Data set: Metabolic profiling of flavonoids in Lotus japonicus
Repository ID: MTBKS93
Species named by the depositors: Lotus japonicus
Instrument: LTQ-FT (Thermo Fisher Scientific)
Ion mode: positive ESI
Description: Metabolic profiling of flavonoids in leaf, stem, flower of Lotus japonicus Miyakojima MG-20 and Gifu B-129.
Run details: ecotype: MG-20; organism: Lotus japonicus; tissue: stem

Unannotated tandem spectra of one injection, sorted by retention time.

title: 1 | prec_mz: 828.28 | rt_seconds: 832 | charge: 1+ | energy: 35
Ion m/z,RA
364.88,17
583.26,20
618.81,14
619.04,13
620.89,17
630.85,15
646.91,17
650.48,15
677.69,22
678.02,26
678.81,25
687.09,15
696.83,20
696.99,16
701.95,14
708.80,100
709.44,20
709.76,29
710.17,13
710.36,14
710.91,34
752.13,18
754.13,15
762.73,18
767.09,14
797.79,13
809.97,15
810.43,14
$$$$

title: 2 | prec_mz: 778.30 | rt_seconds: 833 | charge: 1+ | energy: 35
Ion m/z,RA
254.95,42
264.87,41
269.02,17
273.00,15
286.85,20
287.08,13
306.90,52
307.86,11
315.05,13
322.55,14
322.73,21
364.64,100
364.93,68
365.70,11
365.87,12
400.58,16
402.50,11
402.81,15
418.94,11
421.10,16
437.95,11
460.80,19
609.95,18
628.01,91
629.07,28
740.95,14
759.97,34
760.84,13
$$$$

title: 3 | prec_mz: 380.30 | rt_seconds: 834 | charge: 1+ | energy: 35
Ion m/z,RA
172.99,6
248.97,100
249.95,4
309.95,4
310.91,12
311.91,34
312.85,5
360.99,2
$$$$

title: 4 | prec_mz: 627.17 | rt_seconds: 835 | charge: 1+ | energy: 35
Ion m/z,RA
369.02,81
370.00,12
423.14,3
479.98,4
498.05,100
498.99,15
538.05,2
609.04,15
610.04,4
$$$$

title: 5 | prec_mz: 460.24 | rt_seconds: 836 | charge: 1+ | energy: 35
Ion m/z,RA
184.97,8
203.05,4
230.92,3
231.09,4
242.04,4
256.14,3
258.04,3
268.05,32
269.12,8
270.03,4
285.88,10
286.08,11
287.13,3
313.04,31
314.05,14
314.95,2
328.96,4
331.10,100
332.13,17
340.93,3
364.03,3
367.09,5
372.91,3
385.18,12
386.09,2
403.14,9
442.10,39
443.07,13
$$$$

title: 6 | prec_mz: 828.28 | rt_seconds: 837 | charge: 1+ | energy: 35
Ion m/z,RA
277.76,23
364.71,49
584.37,21
634.31,28
645.86,24
646.73,22
647.02,26
651.24,27
659.88,22
668.26,20
677.97,100
678.95,62
688.31,24
706.88,20
708.64,94
708.90,100
709.62,20
709.89,28
710.68,41
710.92,30
711.05,27
738.76,20
761.34,27
767.55,21
785.85,22
797.25,40
809.77,29
810.06,74
$$$$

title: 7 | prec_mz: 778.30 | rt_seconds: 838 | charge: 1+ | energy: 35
Ion m/z,RA
228.10,14
228.97,14
254.90,71
255.87,11
264.49,15
264.84,44
286.95,20
304.94,14
306.30,12
306.78,41
307.00,43
307.91,15
314.76,13
322.72,20
364.53,91
364.80,93
365.46,14
365.72,20
438.14,14
438.44,12
495.72,11
595.87,13
627.94,100
628.94,31
645.93,23
741.00,12
741.94,12
759.99,34
$$$$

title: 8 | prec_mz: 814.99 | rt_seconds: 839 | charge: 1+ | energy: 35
Ion m/z,RA
241.98,8
243.97,4
259.88,2
340.01,3
341.78,4
342.03,4
343.88,17
345.83,15
347.93,3
437.91,93
438.85,15
439.83,100
440.95,10
441.80,19
455.12,3
455.47,5
457.59,7
531.82,10
533.88,10
535.68,3
535.89,5
549.86,3
616.87,5
617.08,5
618.96,6
619.18,5
723.88,3
804.24,3
$$$$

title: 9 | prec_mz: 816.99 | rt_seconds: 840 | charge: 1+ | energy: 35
Ion m/z,RA
241.92,7
243.97,5
341.88,3
343.74,7
343.95,9
345.91,15
347.87,8
437.91,41
438.93,7
439.90,100
440.87,12
441.90,42
442.91,4
443.84,4
455.28,3
456.84,3
457.39,6
459.45,3
531.88,5
533.87,12
535.79,7
616.77,2
617.04,2
618.97,7
$$$$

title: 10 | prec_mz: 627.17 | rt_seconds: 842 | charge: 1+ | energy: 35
Ion m/z,RA
369.01,100
370.07,13
480.04,7
498.06,100
499.04,20
609.09,20
610.04,5
$$$$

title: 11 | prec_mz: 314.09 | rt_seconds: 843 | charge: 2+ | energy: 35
Ion m/z,RA
129.94,100
230.94,4
240.55,18
240.98,4
249.49,62
250.00,13
250.45,10
273.49,6
273.71,4
276.49,14
277.01,6
282.42,29
282.90,13
283.55,6
304.97,14
305.47,47
305.97,20
306.37,7
306.54,7
368.96,69
369.94,13
371.01,6
409.09,8
498.03,47
499.03,11
500.03,5
538.03,5
551.96,5
$$$$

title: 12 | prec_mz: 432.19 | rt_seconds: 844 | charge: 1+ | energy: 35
Ion m/z,RA
136.01,5
146.95,3
164.95,17
181.95,100
182.98,3
$$$$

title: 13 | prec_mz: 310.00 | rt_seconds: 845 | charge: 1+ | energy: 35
Ion m/z,RA
174.91,7
176.86,12
179.99,6
201.83,14
202.88,8
203.82,23
207.99,6
208.96,10
210.00,8
210.91,6
224.77,2
224.92,4
236.91,2
239.83,8
241.93,4
243.95,26
244.99,26
245.95,69
246.92,21
253.03,3
266.91,7
267.82,71
268.88,6
280.92,15
281.91,100
282.87,12
291.99,3
292.83,2
$$$$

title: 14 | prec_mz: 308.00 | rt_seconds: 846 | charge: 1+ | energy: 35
Ion m/z,RA
129.83,2
161.87,3
174.87,11
176.94,3
178.92,13
179.97,7
201.84,32
202.90,5
207.99,10
209.01,11
209.99,2
215.83,2
222.96,2
237.86,3
243.93,99
244.93,28
245.88,4
264.90,2
265.87,61
266.86,6
279.87,100
280.89,13
288.97,4
289.91,4
298.04,3
298.50,3
$$$$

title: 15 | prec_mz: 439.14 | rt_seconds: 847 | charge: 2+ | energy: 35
Ion m/z,RA
314.00,100
627.04,3
$$$$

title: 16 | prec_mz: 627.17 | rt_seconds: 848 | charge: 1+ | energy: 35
Ion m/z,RA
369.01,99
370.05,16
423.10,3
480.04,5
498.00,100
498.98,14
609.10,18
610.10,4
$$$$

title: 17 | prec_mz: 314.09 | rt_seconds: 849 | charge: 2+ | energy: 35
Ion m/z,RA
129.95,100
130.91,6
240.44,14
249.41,49
250.07,25
250.51,12
273.44,8
276.55,14
277.02,6
277.47,5
282.45,41
283.07,6
305.00,13
305.55,58
306.00,7
306.54,5
368.96,100
369.91,7
370.17,6
370.97,11
394.99,5
409.13,6
480.01,5
497.99,53
499.05,12
499.85,7
500.15,6
538.17,7
$$$$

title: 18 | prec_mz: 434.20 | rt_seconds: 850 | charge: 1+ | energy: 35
Ion m/z,RA
136.04,7
146.99,4
164.96,15
181.93,100
182.92,7
$$$$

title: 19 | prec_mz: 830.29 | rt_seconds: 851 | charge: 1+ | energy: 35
Ion m/z,RA
254.97,32
264.90,15
268.70,14
277.94,15
284.80,21
306.86,25
308.90,14
309.16,30
322.92,13
324.91,100
326.00,14
326.69,21
326.90,21
364.28,21
364.81,70
441.05,15
456.87,34
457.09,32
458.81,37
496.42,16
499.04,13
630.78,14
631.08,16
631.36,16
677.83,81
678.09,75
678.94,41
708.33,15
$$$$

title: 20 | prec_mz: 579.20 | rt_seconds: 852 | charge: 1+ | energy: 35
Ion m/z,RA
286.94,2
304.96,100
306.05,6
326.95,2
367.16,5
378.91,2
379.73,39
397.01,2
397.96,86
398.84,3
399.09,3
549.32,4
569.27,3
$$$$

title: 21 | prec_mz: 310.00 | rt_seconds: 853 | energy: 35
Ion m/z,RA
174.89,5
176.90,9
179.96,3
201.91,13
202.92,5
203.91,20
204.93,2
207.97,6
208.92,9
209.95,5
210.99,4
224.87,2
239.91,5
243.96,29
245.00,18
245.97,62
246.97,19
265.86,4
266.87,6
267.84,55
268.87,5
280.99,15
281.95,100
282.91,12
$$$$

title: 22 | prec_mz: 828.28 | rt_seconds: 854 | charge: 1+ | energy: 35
Ion m/z,RA
254.98,31
306.81,36
313.77,16
314.21,14
347.09,14
364.50,73
365.03,16
365.55,13
367.12,14
470.01,13
646.01,17
659.88,17
660.05,18
661.06,19
677.66,37
678.01,100
678.87,23
679.14,26
692.68,14
707.67,14
722.40,21
791.89,15
792.71,16
793.09,18
809.95,58
810.17,58
811.02,23
821.05,14
$$$$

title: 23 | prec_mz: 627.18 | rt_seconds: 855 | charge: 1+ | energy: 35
Ion m/z,RA
369.01,88
369.97,13
480.08,4
498.04,100
499.03,15
609.12,20
610.09,5
$$$$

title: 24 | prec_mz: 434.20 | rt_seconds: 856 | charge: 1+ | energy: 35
Ion m/z,RA
135.97,6
146.96,3
165.00,14
181.92,100
182.92,8
$$$$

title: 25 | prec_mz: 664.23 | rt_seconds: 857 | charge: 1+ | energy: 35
Ion m/z,RA
210.85,22
228.61,9
228.88,11
254.63,11
254.96,24
264.84,40
268.97,13
286.91,10
306.84,55
314.51,11
314.80,7
322.61,16
322.81,15
322.99,11
364.70,100
420.86,9
421.04,10
438.60,41
454.60,23
460.49,12
460.82,16
495.86,9
496.33,20
496.65,26
536.00,14
592.76,10
628.52,27
647.13,12
$$$$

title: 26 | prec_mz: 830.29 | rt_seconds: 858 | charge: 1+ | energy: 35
Ion m/z,RA
254.99,23
264.97,14
278.02,12
278.87,10
284.83,38
306.75,23
309.01,21
314.09,13
324.83,82
325.35,16
326.65,9
342.87,13
364.61,48
364.92,52
365.78,10
456.82,27
457.18,12
458.62,10
498.94,10
516.58,9
580.91,9
583.30,10
659.90,12
660.13,9
677.97,100
679.00,36
809.86,12
810.14,28
$$$$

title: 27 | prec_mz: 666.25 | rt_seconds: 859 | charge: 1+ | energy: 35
Ion m/z,RA
255.06,4
284.90,17
306.83,9
324.92,11
326.56,5
326.82,10
364.75,23
365.75,7
439.82,4
456.61,8
456.93,11
458.77,45
474.72,8
496.32,11
496.60,11
497.06,4
497.36,5
497.65,7
516.67,28
536.02,6
562.82,6
563.00,5
629.69,5
630.40,6
630.83,10
631.13,10
646.92,6
648.64,100
$$$$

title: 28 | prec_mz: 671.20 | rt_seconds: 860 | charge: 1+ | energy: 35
Ion m/z,RA
307.03,13
326.86,3
387.08,10
387.95,2
388.08,2
480.09,8
481.08,100
482.09,15
482.99,2
518.83,7
519.07,8
520.04,3
523.13,9
579.22,4
595.01,3
635.14,2
653.20,4
$$$$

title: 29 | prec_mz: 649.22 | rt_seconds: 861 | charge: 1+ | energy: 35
Ion m/z,RA
210.67,14
254.99,31
284.65,33
284.95,42
306.80,28
308.81,19
324.90,62
326.71,67
342.72,43
364.31,19
364.75,72
391.21,33
456.91,61
458.74,100
474.72,25
475.11,17
495.92,14
496.38,14
496.59,16
499.05,14
516.18,50
516.46,56
516.77,71
520.01,56
521.18,20
630.41,19
630.76,38
631.02,25
$$$$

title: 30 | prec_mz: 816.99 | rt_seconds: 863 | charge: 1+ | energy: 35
Ion m/z,RA
241.98,8
243.94,6
343.78,10
344.91,3
345.90,13
346.94,3
347.86,5
404.01,3
437.91,35
438.77,7
438.96,10
439.87,100
440.86,19
441.79,36
442.80,5
443.73,3
455.51,5
457.10,4
457.42,6
457.73,4
459.49,4
531.98,4
533.92,14
534.73,3
534.91,3
535.90,8
618.98,5
620.95,5
$$$$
